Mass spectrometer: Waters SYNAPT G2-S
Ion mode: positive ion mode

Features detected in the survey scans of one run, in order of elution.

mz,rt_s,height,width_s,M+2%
836.7660,1302,4.1e2,113,-
376.3572,1302,4.0e2,48,-
825.7724,1302,3.9e2,32,-
357.0118,1302,3.4e2,98,-
441.3217,1307,4.1e2,32,-
207.1497,1307,3.9e2,85,-
788.6111,1307,3.5e2,85,-
223.1803,1307,3.4e2,45,-
355.2154,1307,2.4e2,44,-
221.0843,1310,5.4e2,77,-
764.2119,1310,5.1e2,105,-
209.0116,1310,4.8e2,70,-
837.2230,1310,4.8e2,48,-
533.3398,1310,4.3e2,17,-
552.6322,1310,3.5e2,97,-
240.9867,1310,3.0e2,20,-
701.4044,1314,7.0e2,24,-
324.3262,1314,5.1e2,298,-
503.1101,1314,4.8e2,37,-
838.7776,1314,4.5e2,92,-
215.1261,1314,3.4e2,100,-
797.7394,1314,3.0e2,37,-
370.3875,1314,2.6e2,37,-
810.7517,1319,5.3e2,35,-
784.1504,1319,4.0e2,17,-
328.2067,1319,4.0e2,110,-
405.2252,1319,3.9e2,45,-
805.4168,1319,3.7e2,33,-
379.1926,1319,3.6e2,53,-
808.7356,1319,3.1e2,40,-
782.7202,1322,5.3e2,20,-
822.7583,1322,5.1e2,35,-
727.2369,1322,4.6e2,32,-
307.2016,1322,4.4e2,25,-
794.7169,1322,3.6e2,44,-
349.3288,1322,3.0e2,68,-
590.4247,1322,2.6e2,32,-
423.2410,1322,2.2e2,35,-
457.2713,1327,6.2e2,68,-
223.0631,1327,4.7e2,60,-
611.3542,1327,4.6e2,70,-
503.1019,1327,3.9e2,33,-
837.7707,1327,3.7e2,105,-
693.4521,1327,3.5e2,60,-
351.1416,1327,3.3e2,105,-
371.1041,1327,3.3e2,53,-
299.1592,1327,2.5e2,32,-
294.2061,1330,6.0e2,230,-
849.7714,1330,4.5e2,48,-
102.0920,1330,4.4e2,85,-
101.0086,1330,3.3e2,68,-
170.1659,1330,3.2e2,40,-
220.1696,1330,3.0e2,28,-
693.1733,1335,6.3e2,45,-
608.3867,1335,6.3e2,105,-
585.2867,1335,5.9e2,133,-
689.2068,1335,5.5e2,53,-
380.2941,1335,4.7e2,226,-
680.4790,1335,4.3e2,57,-
170.1387,1335,4.2e2,60,-
564.3555,1335,4.1e2,24,-
831.6830,1335,3.6e2,37,-
193.1694,1335,3.1e2,52,-
210.1713,1335,3.0e2,37,-
236.2016,1335,2.9e2,57,-
570.5972,1335,2.6e2,25,-
614.4803,1335,2.4e2,61,-
512.4135,1339,5.0e2,48,-
315.1779,1339,4.1e2,246,-
504.1077,1339,4.0e2,88,-
261.1959,1339,3.9e2,148,-
459.2738,1339,3.5e2,28,-
672.5278,1339,3.3e2,81,-
238.1795,1339,3.1e2,93,-
473.3235,1339,3.0e2,53,-
278.1054,1339,2.8e2,37,-
343.0141,1342,6.1e2,150,-
796.7408,1342,5.5e2,28,-
388.2536,1342,4.9e2,113,-
270.3153,1342,3.9e2,50,-
820.7343,1342,3.3e2,28,-
268.9776,1342,3.2e2,80,-
241.2365,1342,2.9e2,28,-
379.1355,1342,2.6e2,32,-
522.5989,1347,5.5e2,60,-
584.4718,1347,4.0e2,20,-
226.1436,1347,3.9e2,53,-
783.7240,1347,3.0e2,45,-
804.2509,1350,5.1e2,24,-
207.1864,1350,4.2e2,57,-
823.7528,1350,3.9e2,93,-
307.2013,1350,3.8e2,37,-
825.7714,1350,3.2e2,45,-
503.3327,1350,3.0e2,28,-
527.2467,1355,4.1e2,145,-
181.1339,1355,3.8e2,37,-
782.7156,1355,3.4e2,28,-
367.1536,1355,3.0e2,41,-
768.7074,1355,3.0e2,57,-
266.1938,1355,2.9e2,28,-
725.2336,1359,1.2e3,41,-
284.0260,1359,4.4e2,93,-
409.2714,1359,4.2e2,57,-
519.1408,1359,3.5e2,48,-
750.5195,1359,3.0e2,33,-
179.1177,1359,3.0e2,32,-
292.1919,1359,2.8e2,57,-
358.0715,1359,2.1e2,37,-
783.1406,1364,7.9e2,41,-
649.4257,1364,4.0e2,65,-
170.1289,1364,3.4e2,130,-
459.2815,1364,3.3e2,15,-
709.4484,1364,3.1e2,37,-
505.1041,1364,2.8e2,32,-
665.4593,1367,3.9e2,24,-
483.1777,1367,3.3e2,80,-
411.1784,1367,2.8e2,20,-
615.1815,1367,2.6e2,24,-
237.1599,1371,3.9e2,146,-
753.2341,1371,3.9e2,129,-
274.1725,1371,3.7e2,57,-
430.2463,1371,2.8e2,37,-
483.2150,1371,2.6e2,24,-
371.3256,1371,2.4e2,60,-
843.6746,1375,4.8e2,32,-
137.0962,1375,3.6e2,85,-
680.4761,1375,3.1e2,61,-
220.1702,1375,2.8e2,52,-
237.0797,1375,2.8e2,97,-
590.4257,1375,2.5e2,25,-
283.2644,1379,3.6e2,37,-
309.1893,1379,3.3e2,97,-
318.2798,1379,3.2e2,177,-
332.2119,1379,3.1e2,32,-
845.6931,1379,2.9e2,32,-
578.3740,1379,2.4e2,35,-
246.1247,1384,5.2e2,203,-
313.3216,1384,4.2e2,48,-
374.3423,1384,4.1e2,77,-
252.1968,1384,3.5e2,25,-
723.4653,1384,3.3e2,35,-
311.2030,1384,3.1e2,37,-
353.0774,1384,2.6e2,45,-
503.1059,1387,6.5e2,81,-
547.3601,1387,3.7e2,45,-
564.3544,1387,3.2e2,37,-
445.2238,1387,3.1e2,25,-
400.9836,1387,2.8e2,32,-
223.0625,1387,2.4e2,28,-
708.1202,1392,8.0e2,32,-
723.5031,1392,5.5e2,40,-
673.3452,1392,5.0e2,45,-
821.7380,1392,2.5e2,90,-
804.2491,1395,8.9e2,20,-
726.2365,1395,6.8e2,40,-
837.2461,1395,5.2e2,48,-
309.2212,1395,5.1e2,37,-
401.2610,1395,4.7e2,28,-
240.9879,1395,4.4e2,48,-
371.2311,1395,3.2e2,40,-
681.4914,1395,2.9e2,28,-
710.2007,1399,8.3e2,57,-
631.1112,1399,4.4e2,191,-
731.1331,1399,4.2e2,113,-
215.1265,1399,4.1e2,105,-
476.3063,1399,3.8e2,150,-
170.1176,1399,3.8e2,65,-
149.0830,1399,3.5e2,146,-
323.1339,1399,3.4e2,48,-
489.0540,1399,3.3e2,133,-
838.2256,1399,3.3e2,28,-
122.9809,1399,3.3e2,113,-
668.6173,1399,3.1e2,33,-
280.1922,1404,4.9e2,57,-
824.7589,1404,4.9e2,85,-
702.4113,1404,3.8e2,158,-
317.1370,1404,3.6e2,21,-
504.1055,1404,3.4e2,61,-
503.3350,1404,3.3e2,24,-
225.1605,1404,3.0e2,61,-
835.7487,1404,2.6e2,35,-
230.1521,1407,7.1e2,106,-
252.1714,1407,4.5e2,41,-
567.3282,1407,4.2e2,223,-
102.9687,1407,3.8e2,142,-
552.6356,1407,3.1e2,40,-
458.2727,1407,2.6e2,28,-
311.2680,1407,2.5e2,28,-
342.0174,1412,6.7e2,105,-
294.2035,1412,4.9e2,57,-
848.7617,1412,4.2e2,48,-
322.2110,1412,4.1e2,65,-
237.1580,1412,3.5e2,48,-
400.9819,1412,3.0e2,33,-
459.3062,1412,3.0e2,32,-
621.3932,1415,7.3e2,37,-
782.7223,1415,4.7e2,37,-
284.0255,1415,3.9e2,40,-
207.1859,1415,3.6e2,20,-
223.1804,1415,3.1e2,25,-
